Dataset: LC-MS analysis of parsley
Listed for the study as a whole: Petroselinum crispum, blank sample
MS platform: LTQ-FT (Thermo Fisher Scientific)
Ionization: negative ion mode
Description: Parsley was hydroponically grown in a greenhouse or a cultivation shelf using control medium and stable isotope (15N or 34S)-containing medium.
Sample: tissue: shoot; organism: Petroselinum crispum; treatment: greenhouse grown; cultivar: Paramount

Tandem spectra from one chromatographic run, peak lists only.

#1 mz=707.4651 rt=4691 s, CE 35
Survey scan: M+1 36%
m/z 275.2755 = 4% | 277.3343 = 79% | 279.3384 = 100% | 335.1940 = 3% | 376.7125 = 2% | 439.2026 = 2% | 444.9781 = 7% | 447.3492 = 3% | 474.9291 = 3% | 493.9966 = 4% | 496.9213 = 2% | 615.5644 = 2% | 617.3179 = 3% | 623.2147 = 3% | 633.2969 = 5% | 634.7568 = 3% | 644.8865 = 3% | 652.0275 = 3% | 661.3246 = 4% | 688.1215 = 4% | 689.6932 = 6% | 690.5259 = 2%.

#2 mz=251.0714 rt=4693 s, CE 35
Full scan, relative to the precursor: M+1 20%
m/z 81.9882 = 6% | 137.0988 = 4% | 149.0645 = 8% | 161.1797 = 4% | 163.1518 = 8% | 165.1083 = 9% | 167.1301 = 4% | 190.0634 = 5% | 191.0909 = 7% | 193.1585 = 9% | 205.2524 = 3% | 206.2288 = 9% | 207.2025 = 78% | 208.2345 = 22% | 209.1444 = 29% | 221.9370 = 37% | 223.1267 = 39% | 232.1361 = 6% | 233.1506 = 100% | 234.7367 = 4%.

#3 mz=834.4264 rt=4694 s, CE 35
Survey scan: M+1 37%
m/z 260.2752 = 3% | 304.2561 = 4% | 558.4149 = 9% | 772.4656 = 5% | 787.7028 = 3% | 790.4838 = 100% | 815.6839 = 2% | 816.5704 = 6%.

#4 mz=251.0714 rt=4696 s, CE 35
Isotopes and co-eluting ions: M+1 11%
m/z 79.8708 = 6% | 80.8918 = 9% | 138.9673 = 5% | 178.0113 = 7% | 180.1718 = 4% | 193.1364 = 35% | 194.0930 = 17% | 195.1692 = 13% | 205.2565 = 13% | 206.1658 = 39% | 207.2402 = 55% | 208.1477 = 48% | 209.0451 = 10% | 221.1843 = 6% | 222.1124 = 29% | 223.1388 = 78% | 224.1763 = 12% | 231.0857 = 8% | 233.2234 = 100% | 235.0899 = 13%.

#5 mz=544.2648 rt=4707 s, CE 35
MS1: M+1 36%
m/z 279.2330 = 5% | 476.2804 = 100% | 497.2486 = 2% | 525.3486 = 4% | 526.4803 = 2%.

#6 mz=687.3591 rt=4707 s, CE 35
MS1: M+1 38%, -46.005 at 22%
m/z 253.3053 = 22% | 284.9076 = 13% | 334.1477 = 42% | 425.4598 = 14% | 455.1509 = 30% | 485.3488 = 31% | 530.9529 = 12% | 537.0662 = 24% | 543.2261 = 26% | 545.1873 = 23% | 559.6258 = 22% | 597.3129 = 18% | 605.1654 = 20% | 632.0147 = 17% | 633.5049 = 15% | 641.3700 = 85% | 643.0373 = 55% | 643.8044 = 11% | 650.4483 = 15% | 656.8555 = 29% | 669.0577 = 100% | 669.7307 = 71%.

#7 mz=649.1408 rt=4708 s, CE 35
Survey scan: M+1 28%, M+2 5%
m/z 394.9647 = 2% | 561.3369 = 3% | 567.1057 = 2% | 585.4587 = 2% | 588.1708 = 3% | 589.4653 = 4% | 602.9250 = 4% | 605.1763 = 100% | 616.3851 = 2% | 628.7427 = 3% | 631.0543 = 4% | 649.1395 = 2%.

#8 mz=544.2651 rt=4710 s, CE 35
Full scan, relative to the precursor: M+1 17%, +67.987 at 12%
m/z 279.2277 = 6% | 476.2826 = 100% | 525.4102 = 2% | 526.3221 = 5%.

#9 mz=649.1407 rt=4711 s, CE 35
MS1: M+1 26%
m/z 298.9671 = 2% | 549.5558 = 4% | 562.1540 = 2% | 564.9858 = 3% | 589.1843 = 8% | 603.2971 = 8% | 605.1262 = 100% | 605.7534 = 4% | 612.3542 = 2% | 613.2070 = 4% | 630.6000 = 6% | 631.3246 = 4%.

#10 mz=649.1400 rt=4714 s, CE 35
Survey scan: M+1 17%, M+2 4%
m/z 199.2342 = 4% | 268.9080 = 3% | 461.2914 = 4% | 526.8701 = 2% | 575.6954 = 4% | 586.6362 = 3% | 602.3972 = 3% | 603.2412 = 8% | 605.1808 = 100% | 607.3170 = 3% | 631.5536 = 3%.

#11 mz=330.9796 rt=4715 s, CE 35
m/z 100.9224 = 10% | 152.9493 = 13% | 168.8872 = 38% | 181.0153 = 27% | 183.9572 = 15% | 187.1782 = 23% | 192.0434 = 22% | 192.9205 = 10% | 201.0675 = 25% | 228.0606 = 25% | 243.2895 = 18% | 267.2034 = 13% | 271.1993 = 48% | 284.8398 = 45% | 286.0469 = 45% | 287.3045 = 34% | 288.3390 = 12% | 297.2095 = 11% | 303.3575 = 15% | 311.1119 = 23% | 312.3842 = 100% | 315.3074 = 92%.

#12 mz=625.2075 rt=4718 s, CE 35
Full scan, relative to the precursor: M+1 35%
m/z 487.1592 = 100%.

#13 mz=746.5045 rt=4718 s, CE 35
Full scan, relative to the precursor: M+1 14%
m/z 255.2286 = 62% | 279.2870 = 100% | 280.2739 = 47% | 400.0010 = 7% | 415.2596 = 20% | 416.2979 = 17% | 488.9271 = 7% | 490.4470 = 14% | 507.5146 = 13% | 508.5236 = 22% | 509.3692 = 36% | 510.2010 = 15% | 551.9728 = 6% | 612.1948 = 6% | 621.5066 = 8% | 680.9875 = 22% | 682.0992 = 83% | 700.6680 = 22% | 707.7662 = 17% | 716.0121 = 10% | 725.7343 = 6% | 728.6435 = 19%.

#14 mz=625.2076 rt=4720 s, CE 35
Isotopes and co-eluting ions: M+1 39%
m/z 487.2318 = 100%.

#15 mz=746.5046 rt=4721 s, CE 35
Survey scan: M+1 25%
m/z 227.0783 = 6% | 280.1794 = 38% | 415.2883 = 15% | 416.1424 = 6% | 433.7796 = 6% | 466.3632 = 7% | 483.7844 = 9% | 489.4060 = 24% | 507.3857 = 16% | 508.4812 = 18% | 509.3919 = 25% | 510.4699 = 23% | 534.1454 = 8% | 552.5737 = 4% | 577.6229 = 4% | 658.1954 = 6% | 682.1122 = 100% | 699.8358 = 15% | 702.0403 = 10% | 702.7968 = 4% | 710.4843 = 9% | 728.3863 = 13%.

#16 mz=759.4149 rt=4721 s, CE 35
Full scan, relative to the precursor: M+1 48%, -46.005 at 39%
m/z 261.2042 = 21% | 373.3279 = 30% | 399.3290 = 21% | 428.4272 = 29% | 439.3613 = 25% | 479.1228 = 26% | 544.9953 = 17% | 635.4727 = 50% | 655.0875 = 65% | 663.5090 = 85% | 674.9019 = 67% | 691.0867 = 22% | 693.4192 = 36% | 695.2543 = 31% | 712.6096 = 73% | 713.3116 = 30% | 713.9156 = 38% | 715.5412 = 66% | 718.8986 = 43% | 738.9869 = 36% | 741.2403 = 100% | 749.1721 = 23%.

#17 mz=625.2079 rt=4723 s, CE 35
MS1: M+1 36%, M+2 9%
m/z 487.1721 = 100%.

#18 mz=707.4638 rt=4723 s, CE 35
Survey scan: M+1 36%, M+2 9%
m/z 277.2624 = 58% | 279.3018 = 100% | 333.3235 = 3% | 445.5212 = 8% | 447.2358 = 7% | 554.0008 = 2% | 618.4764 = 2% | 621.1355 = 5% | 661.1432 = 7% | 663.0417 = 4% | 686.8586 = 4% | 688.7344 = 3% | 689.5431 = 7%.

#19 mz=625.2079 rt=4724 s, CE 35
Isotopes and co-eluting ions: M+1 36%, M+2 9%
m/z 313.1273 = 2% | 487.1332 = 25% | 488.1921 = 100% | 506.1464 = 3%.

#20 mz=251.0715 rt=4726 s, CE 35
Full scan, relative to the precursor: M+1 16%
m/z 79.9378 = 14% | 82.9901 = 15% | 131.0843 = 9% | 156.9727 = 5% | 159.0657 = 8% | 162.8586 = 7% | 179.0986 = 17% | 186.8450 = 6% | 188.8293 = 22% | 192.9988 = 15% | 195.1019 = 46% | 207.1322 = 93% | 208.2298 = 57% | 212.9498 = 9% | 214.8459 = 7% | 222.1393 = 41% | 223.0917 = 100% | 231.2272 = 9% | 232.0145 = 29% | 233.1525 = 77% | 234.9701 = 23% | 236.1426 = 6%.

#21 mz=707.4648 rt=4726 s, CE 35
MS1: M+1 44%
m/z 277.3340 = 50% | 279.2733 = 100% | 341.2063 = 2% | 429.2681 = 3% | 445.4167 = 3% | 447.4543 = 13% | 475.3293 = 3% | 515.4214 = 3% | 563.6799 = 3% | 621.0065 = 8% | 623.0583 = 4% | 632.9827 = 3% | 645.7115 = 3% | 647.1608 = 2% | 662.9841 = 5% | 689.5901 = 7%.

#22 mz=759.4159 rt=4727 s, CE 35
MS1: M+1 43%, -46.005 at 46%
m/z 337.3812 = 14% | 465.2715 = 22% | 476.4988 = 18% | 590.3881 = 26% | 599.0501 = 10% | 638.9478 = 19% | 656.6652 = 15% | 668.1888 = 13% | 672.8614 = 10% | 675.0561 = 31% | 695.2923 = 61% | 701.5379 = 16% | 707.2772 = 16% | 712.3369 = 26% | 713.2749 = 100% | 714.8159 = 77% | 715.4525 = 14% | 719.3802 = 19% | 723.6277 = 11% | 728.6478 = 9% | 739.0515 = 31% | 749.6653 = 11%.

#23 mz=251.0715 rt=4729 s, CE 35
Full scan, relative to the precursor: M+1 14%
m/z 97.0528 = 12% | 113.1302 = 7% | 117.0466 = 8% | 146.1926 = 7% | 149.1050 = 23% | 177.1580 = 14% | 179.2018 = 11% | 181.1614 = 6% | 183.2085 = 8% | 193.2392 = 9% | 194.0920 = 9% | 195.2020 = 9% | 205.1019 = 19% | 207.0769 = 100% | 208.1154 = 46% | 209.1195 = 39% | 211.1215 = 5% | 222.1925 = 46% | 223.1289 = 73% | 224.2616 = 6% | 233.0072 = 48% | 235.1615 = 8%.

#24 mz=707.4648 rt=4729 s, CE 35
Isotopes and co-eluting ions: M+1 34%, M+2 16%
m/z 277.2716 = 79% | 279.3515 = 100% | 360.0588 = 4% | 445.2691 = 22% | 447.1434 = 4% | 529.5971 = 2% | 535.2680 = 2% | 546.8115 = 2% | 633.4687 = 4% | 639.4576 = 3% | 647.7523 = 6% | 661.1319 = 3% | 663.0671 = 3% | 672.0229 = 3% | 685.8766 = 4% | 689.1485 = 7% | 689.9447 = 3% | 702.9218 = 3%.

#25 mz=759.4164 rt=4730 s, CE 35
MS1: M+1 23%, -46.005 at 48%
m/z 271.2051 = 21% | 507.5618 = 39% | 547.1585 = 29% | 623.2385 = 28% | 626.2839 = 26% | 629.4105 = 45% | 674.8817 = 86% | 681.5711 = 44% | 691.3071 = 33% | 694.7243 = 35% | 695.3298 = 61% | 699.4975 = 23% | 705.2078 = 20% | 712.2739 = 38% | 713.6979 = 100% | 714.9343 = 31% | 715.5355 = 30% | 717.7346 = 27% | 727.4378 = 21% | 739.1830 = 24% | 740.8027 = 72% | 741.7048 = 54%.

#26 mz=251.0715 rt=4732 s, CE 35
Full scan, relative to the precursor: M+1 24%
m/z 97.0349 = 12% | 124.1250 = 6% | 149.8464 = 6% | 151.9850 = 11% | 163.1160 = 15% | 177.1536 = 21% | 178.1048 = 8% | 179.1729 = 5% | 181.1595 = 18% | 185.0449 = 6% | 190.9502 = 7% | 193.0821 = 22% | 206.1606 = 16% | 207.0917 = 100% | 207.8933 = 34% | 209.0938 = 20% | 217.2514 = 6% | 222.0888 = 33% | 223.2506 = 63% | 231.1424 = 17% | 233.1867 = 29% | 237.2093 = 7%.

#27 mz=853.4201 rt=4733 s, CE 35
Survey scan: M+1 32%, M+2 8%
m/z 269.1861 = 35% | 545.1255 = 18% | 546.9925 = 62% | 563.2443 = 27% | 587.3405 = 31% | 605.0322 = 36% | 679.0532 = 92% | 717.6260 = 21% | 731.5643 = 37% | 735.3801 = 79% | 749.2808 = 39% | 761.2313 = 28% | 773.5596 = 49% | 791.5579 = 68% | 793.3835 = 21% | 795.5112 = 20% | 809.6909 = 26% | 813.2653 = 22% | 823.2625 = 24% | 825.5682 = 31% | 835.3615 = 100% | 835.9935 = 26%.

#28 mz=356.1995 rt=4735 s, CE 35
m/z 134.9362 = 10% | 135.8420 = 6% | 187.9863 = 16% | 189.1729 = 9% | 198.9746 = 5% | 200.9678 = 5% | 205.1174 = 36% | 213.1877 = 12% | 214.1950 = 57% | 215.1569 = 10% | 219.1447 = 17% | 220.1968 = 9% | 241.2155 = 11% | 271.1671 = 6% | 281.1437 = 10% | 296.2878 = 9% | 312.2377 = 11% | 328.1796 = 27% | 328.8198 = 5% | 338.2925 = 100% | 340.7195 = 10% | 341.3397 = 22%.

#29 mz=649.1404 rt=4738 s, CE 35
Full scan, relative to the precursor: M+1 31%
m/z 220.0764 = 2% | 453.1436 = 2% | 471.6797 = 2% | 587.4564 = 4% | 604.4559 = 8% | 606.1603 = 100% | 613.7570 = 2% | 631.5441 = 5% | 632.3598 = 5%.

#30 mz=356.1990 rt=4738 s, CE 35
m/z 166.8776 = 6% | 188.1231 = 19% | 200.2303 = 4% | 202.0981 = 4% | 203.2122 = 4% | 205.2163 = 20% | 213.2480 = 16% | 214.1212 = 78% | 215.0196 = 13% | 220.1917 = 15% | 241.0733 = 10% | 243.0785 = 6% | 271.2191 = 6% | 272.9594 = 7% | 299.1275 = 5% | 310.0034 = 13% | 310.6840 = 5% | 312.0672 = 10% | 328.3067 = 45% | 338.2903 = 100% | 339.3930 = 5% | 341.1704 = 17%.

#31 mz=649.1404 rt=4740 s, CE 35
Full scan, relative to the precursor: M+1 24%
m/z 409.7044 = 2% | 448.1249 = 2% | 455.1416 = 3% | 469.4185 = 3% | 562.8416 = 3% | 585.4044 = 2% | 595.4404 = 2% | 605.2693 = 15% | 606.2125 = 100% | 608.5611 = 4% | 614.4753 = 3% | 618.3356 = 3% | 632.3422 = 2%.

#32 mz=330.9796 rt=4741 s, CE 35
m/z 119.0311 = 34% | 161.1277 = 36% | 191.1929 = 35% | 200.0208 = 35% | 216.2718 = 44% | 232.0251 = 46% | 235.0106 = 22% | 236.9902 = 31% | 243.0416 = 23% | 246.0950 = 18% | 247.0813 = 50% | 259.1372 = 35% | 262.2204 = 21% | 269.1288 = 73% | 271.1301 = 71% | 275.8409 = 18% | 285.1652 = 43% | 287.2277 = 92% | 289.3526 = 17% | 295.1243 = 100% | 302.9746 = 48% | 315.3500 = 71%.

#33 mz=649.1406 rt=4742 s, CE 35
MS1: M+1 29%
m/z 427.3079 = 2% | 493.2186 = 3% | 533.1054 = 2% | 549.6066 = 2% | 561.6241 = 2% | 589.8804 = 5% | 603.9824 = 5% | 605.5764 = 8% | 606.2915 = 100% | 613.7247 = 3% | 636.0455 = 6% | 637.3325 = 2% | 642.1710 = 2%.

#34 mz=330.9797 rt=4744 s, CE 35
m/z 181.0661 = 4% | 243.2889 = 3% | 271.2260 = 3% | 285.0963 = 3% | 287.2215 = 10% | 295.3005 = 3% | 303.0258 = 3% | 311.0889 = 3% | 313.2426 = 100%.

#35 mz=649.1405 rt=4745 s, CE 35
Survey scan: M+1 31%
m/z 603.0113 = 3% | 605.2410 = 100%.

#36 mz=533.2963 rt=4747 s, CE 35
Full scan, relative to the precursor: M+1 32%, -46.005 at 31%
m/z 235.0110 = 2% | 251.3025 = 37% | 253.0219 = 5% | 285.0905 = 3% | 487.0833 = 100% | 497.2613 = 5% | 501.2021 = 5% | 515.3694 = 8%.

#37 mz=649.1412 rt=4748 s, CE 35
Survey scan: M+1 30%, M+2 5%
m/z 269.1774 = 2% | 413.5087 = 2% | 532.2901 = 3% | 575.0191 = 3% | 587.4903 = 3% | 588.4033 = 2% | 589.1700 = 4% | 591.6904 = 4% | 605.2112 = 100% | 606.3289 = 2% | 606.9944 = 3% | 630.5118 = 2% | 631.5696 = 4%.

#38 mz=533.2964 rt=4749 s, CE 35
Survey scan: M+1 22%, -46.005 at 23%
m/z 191.0108 = 3% | 251.2568 = 45% | 253.2636 = 7% | 473.6985 = 3% | 487.1006 = 100% | 489.3705 = 3% | 499.2640 = 2% | 513.0687 = 3% | 515.2280 = 4%.

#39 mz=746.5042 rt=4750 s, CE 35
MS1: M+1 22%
m/z 255.2466 = 54% | 256.2784 = 32% | 279.2226 = 100% | 280.3315 = 64% | 415.0380 = 41% | 416.3560 = 19% | 484.3337 = 7% | 489.1749 = 15% | 490.3004 = 6% | 507.1365 = 13% | 508.3040 = 35% | 509.3951 = 40% | 510.3308 = 31% | 556.5551 = 7% | 623.0207 = 9% | 666.4510 = 9% | 682.1079 = 84% | 684.3827 = 11% | 687.5748 = 10% | 700.2789 = 12% | 702.2744 = 8% | 728.3145 = 12%.

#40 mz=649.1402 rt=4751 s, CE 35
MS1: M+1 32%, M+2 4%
m/z 331.3063 = 3% | 473.2812 = 2% | 563.1052 = 6% | 575.2872 = 3% | 583.1605 = 4% | 588.1110 = 4% | 590.3062 = 5% | 603.3528 = 5% | 605.2108 = 100% | 607.4755 = 3% | 628.9541 = 3% | 631.5762 = 6%.

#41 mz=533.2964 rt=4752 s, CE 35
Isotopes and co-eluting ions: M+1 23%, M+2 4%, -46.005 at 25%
m/z 251.2096 = 54% | 253.0976 = 6% | 471.2390 = 3% | 486.5176 = 12% | 487.2366 = 100% | 489.4425 = 4% | 497.2017 = 5% | 498.2028 = 2% | 501.0934 = 2% | 515.2764 = 3% | 517.4427 = 4%.

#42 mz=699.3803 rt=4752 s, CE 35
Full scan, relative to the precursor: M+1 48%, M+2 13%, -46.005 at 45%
m/z 317.3477 = 3% | 337.1241 = 3% | 352.3279 = 3% | 369.3369 = 4% | 391.0113 = 3% | 397.2668 = 13% | 567.5176 = 2% | 625.5406 = 3% | 635.2576 = 2% | 641.3969 = 2% | 642.1032 = 3% | 652.4479 = 8% | 653.2230 = 100% | 655.3152 = 4% | 680.6951 = 10%.

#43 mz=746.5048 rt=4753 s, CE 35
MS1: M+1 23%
m/z 255.2771 = 88% | 256.2082 = 33% | 257.3094 = 11% | 261.2340 = 5% | 279.2564 = 100% | 280.3232 = 34% | 415.3734 = 34% | 416.3204 = 20% | 489.5533 = 10% | 490.3281 = 18% | 507.4507 = 15% | 508.2698 = 20% | 509.4043 = 40% | 510.3700 = 6% | 550.4664 = 6% | 626.6196 = 14% | 648.2200 = 10% | 663.1033 = 6% | 672.6246 = 6% | 682.1202 = 82% | 726.9280 = 22% | 728.8949 = 6%.

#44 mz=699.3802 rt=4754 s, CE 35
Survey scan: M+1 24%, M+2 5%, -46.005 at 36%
m/z 397.2357 = 10% | 608.7086 = 4% | 653.1399 = 100% | 679.0276 = 4% | 680.7184 = 3%.

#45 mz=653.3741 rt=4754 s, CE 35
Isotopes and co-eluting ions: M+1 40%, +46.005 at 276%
m/z 235.0276 = 5% | 287.1939 = 3% | 305.1912 = 3% | 397.1788 = 100% | 415.2939 = 44% | 634.9343 = 2%.

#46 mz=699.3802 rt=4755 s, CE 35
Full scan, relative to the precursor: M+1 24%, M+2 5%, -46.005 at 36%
m/z 397.4272 = 3% | 431.1876 = 2% | 467.4788 = 2% | 468.4650 = 2% | 596.3954 = 2% | 636.5367 = 2% | 652.8589 = 3% | 654.1429 = 100% | 677.9539 = 4% | 680.0522 = 2% | 681.9803 = 4% | 683.3255 = 3%.

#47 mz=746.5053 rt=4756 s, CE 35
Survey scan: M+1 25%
m/z 255.2422 = 100% | 256.2715 = 35% | 279.3034 = 83% | 280.3315 = 70% | 415.3356 = 17% | 416.1906 = 8% | 465.7960 = 14% | 484.6817 = 11% | 489.5787 = 12% | 490.5878 = 15% | 493.2479 = 14% | 507.5784 = 18% | 509.1036 = 52% | 510.3039 = 23% | 563.2634 = 9% | 582.2653 = 7% | 605.2670 = 7% | 666.5002 = 9% | 681.2357 = 10% | 682.0237 = 45% | 699.9453 = 8% | 700.6030 = 8%.

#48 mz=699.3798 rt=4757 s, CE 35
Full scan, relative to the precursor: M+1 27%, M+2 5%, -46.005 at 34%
m/z 397.1641 = 10% | 652.5275 = 14% | 653.2899 = 100%.

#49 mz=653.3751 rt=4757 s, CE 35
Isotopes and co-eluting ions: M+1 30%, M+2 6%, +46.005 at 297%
m/z 235.1462 = 6% | 287.1558 = 4% | 305.2264 = 6% | 397.2187 = 100% | 415.1738 = 38% | 635.3147 = 2%.

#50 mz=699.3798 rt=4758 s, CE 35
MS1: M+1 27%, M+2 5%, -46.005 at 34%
m/z 397.1111 = 9% | 398.3317 = 3% | 449.2990 = 4% | 653.3878 = 37% | 654.3514 = 100% | 663.8524 = 3% | 681.5273 = 9%.

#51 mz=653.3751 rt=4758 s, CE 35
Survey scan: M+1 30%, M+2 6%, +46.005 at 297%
m/z 235.1502 = 8% | 236.1490 = 2% | 254.0823 = 2% | 287.1915 = 3% | 288.0932 = 3% | 305.0635 = 7% | 306.2141 = 8% | 397.1717 = 100% | 398.1619 = 92% | 415.1663 = 20% | 416.2094 = 20% | 608.1730 = 7% | 610.5064 = 2% | 635.5880 = 3%.

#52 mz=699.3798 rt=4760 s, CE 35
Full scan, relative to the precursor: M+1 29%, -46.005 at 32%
m/z 249.2094 = 3% | 255.2882 = 7% | 306.2520 = 2% | 397.0822 = 6% | 426.2222 = 3% | 444.2321 = 2% | 447.4012 = 5% | 451.3291 = 4% | 608.2411 = 3% | 621.4264 = 6% | 635.2218 = 2% | 636.8344 = 7% | 639.1429 = 2% | 653.2250 = 76% | 654.3044 = 100% | 655.7191 = 5% | 667.6561 = 3% | 681.2806 = 19% | 682.4524 = 9% | 683.6760 = 8% | 685.1360 = 5% | 685.9202 = 3%.

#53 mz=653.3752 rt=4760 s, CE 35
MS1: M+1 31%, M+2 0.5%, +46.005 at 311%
m/z 235.1577 = 6% | 287.1205 = 4% | 305.1356 = 7% | 397.2283 = 100% | 415.1465 = 37%.

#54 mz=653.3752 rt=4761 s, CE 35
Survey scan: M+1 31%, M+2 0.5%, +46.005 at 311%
m/z 235.0513 = 10% | 235.9784 = 3% | 253.1382 = 3% | 287.0701 = 5% | 288.0973 = 4% | 305.2569 = 12% | 397.0981 = 100% | 398.2358 = 99% | 415.2239 = 42% | 416.2634 = 31% | 608.4833 = 3%.

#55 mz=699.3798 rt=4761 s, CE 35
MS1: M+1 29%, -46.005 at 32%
m/z 282.1131 = 2% | 295.3009 = 4% | 399.0574 = 2% | 454.4958 = 6% | 545.0554 = 5% | 599.3366 = 3% | 641.1970 = 4% | 652.9656 = 5% | 654.4830 = 25% | 655.3463 = 100% | 674.3743 = 2% | 681.2325 = 4% | 682.5818 = 6% | 683.2199 = 4% | 684.2830 = 5% | 685.4765 = 18% | 686.5906 = 8%.

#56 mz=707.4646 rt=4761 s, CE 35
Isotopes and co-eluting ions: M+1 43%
m/z 277.3333 = 53% | 279.2526 = 100% | 305.1646 = 3% | 319.1747 = 3% | 445.2308 = 10% | 447.2548 = 3% | 451.2384 = 19% | 545.3115 = 6% | 579.6265 = 3% | 660.8653 = 2% | 663.2855 = 10% | 688.9664 = 3%.

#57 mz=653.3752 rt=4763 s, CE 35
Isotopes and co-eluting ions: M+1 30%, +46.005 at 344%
m/z 235.0054 = 10% | 236.2415 = 4% | 253.1720 = 3% | 287.1261 = 3% | 288.1592 = 5% | 305.0869 = 6% | 306.1676 = 4% | 397.1024 = 100% | 398.1702 = 77% | 415.1331 = 42% | 416.1451 = 26% | 608.4479 = 2%.

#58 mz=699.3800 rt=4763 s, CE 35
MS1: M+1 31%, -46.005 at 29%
m/z 399.0251 = 3% | 405.0198 = 2% | 428.2553 = 4% | 447.2421 = 3% | 448.5065 = 6% | 449.3949 = 3% | 509.1060 = 3% | 521.1178 = 6% | 611.4210 = 2% | 617.2794 = 9% | 638.9314 = 6% | 641.4365 = 6% | 653.5975 = 5% | 654.6006 = 19% | 655.4037 = 100% | 669.3681 = 6% | 681.1873 = 3% | 682.3225 = 8% | 683.3572 = 14% | 684.3683 = 3% | 685.6044 = 10% | 686.5478 = 4%.

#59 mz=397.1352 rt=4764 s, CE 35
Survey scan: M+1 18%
m/z 125.0291 = 8% | 143.0783 = 15% | 161.0813 = 26% | 178.8232 = 12% | 199.0376 = 9% | 217.0651 = 7% | 221.1133 = 9% | 235.0712 = 100% | 253.1567 = 24% | 263.1982 = 8% | 277.1096 = 33% | 286.1790 = 9% | 287.1584 = 24% | 305.1039 = 41% | 311.2440 = 7% | 323.0521 = 31% | 325.2347 = 6% | 339.3171 = 7% | 353.2925 = 18% | 361.2295 = 49% | 378.4351 = 9% | 379.1761 = 54%.

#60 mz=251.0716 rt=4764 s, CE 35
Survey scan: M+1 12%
m/z 101.0603 = 4% | 127.0782 = 3% | 137.1557 = 50% | 148.0377 = 6% | 149.1572 = 6% | 151.0798 = 15% | 165.0558 = 35% | 166.1420 = 9% | 175.9747 = 5% | 179.0831 = 6% | 186.1078 = 5% | 194.0796 = 29% | 205.1649 = 16% | 207.1845 = 100% | 208.1740 = 11% | 209.1700 = 8% | 215.0641 = 4% | 222.0547 = 28% | 223.2346 = 60% | 233.2023 = 63% | 233.9781 = 8% | 236.9723 = 5%.

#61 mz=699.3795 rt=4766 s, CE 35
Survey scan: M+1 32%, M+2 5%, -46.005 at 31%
m/z 339.0705 = 5% | 355.0826 = 4% | 363.0820 = 4% | 409.3317 = 5% | 415.4606 = 4% | 419.8366 = 9% | 445.1650 = 6% | 447.3799 = 13% | 468.4620 = 7% | 513.1619 = 5% | 565.5031 = 8% | 616.9996 = 9% | 637.0305 = 5% | 653.1840 = 7% | 654.3399 = 24% | 655.0752 = 100% | 655.8122 = 18% | 665.0878 = 7% | 682.3781 = 14% | 683.4201 = 33% | 684.6603 = 5% | 685.4348 = 18%.

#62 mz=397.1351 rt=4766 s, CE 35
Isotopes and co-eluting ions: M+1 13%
m/z 118.8872 = 6% | 124.9402 = 12% | 142.9760 = 8% | 160.9807 = 15% | 179.0545 = 10% | 199.1367 = 6% | 216.8633 = 8% | 221.0856 = 9% | 235.1630 = 100% | 245.1685 = 12% | 253.2147 = 7% | 263.0425 = 9% | 277.0210 = 23% | 287.1501 = 12% | 305.1817 = 25% | 323.1829 = 16% | 335.2300 = 10% | 339.3025 = 7% | 352.7007 = 6% | 353.3828 = 16% | 361.1862 = 34% | 379.3088 = 36%.

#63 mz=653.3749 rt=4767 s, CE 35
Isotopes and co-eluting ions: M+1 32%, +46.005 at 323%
m/z 235.2505 = 11% | 236.2776 = 4% | 237.1811 = 2% | 254.2270 = 2% | 288.1607 = 3% | 305.2894 = 4% | 306.1635 = 3% | 307.2831 = 6% | 363.8191 = 2% | 397.2655 = 62% | 398.2257 = 80% | 399.2249 = 100% | 415.0914 = 18% | 416.1536 = 38% | 417.2607 = 34% | 494.3708 = 4% | 586.1174 = 3% | 611.5525 = 4% | 619.5145 = 2% | 621.6425 = 3% | 627.6039 = 4% | 637.3979 = 4%.
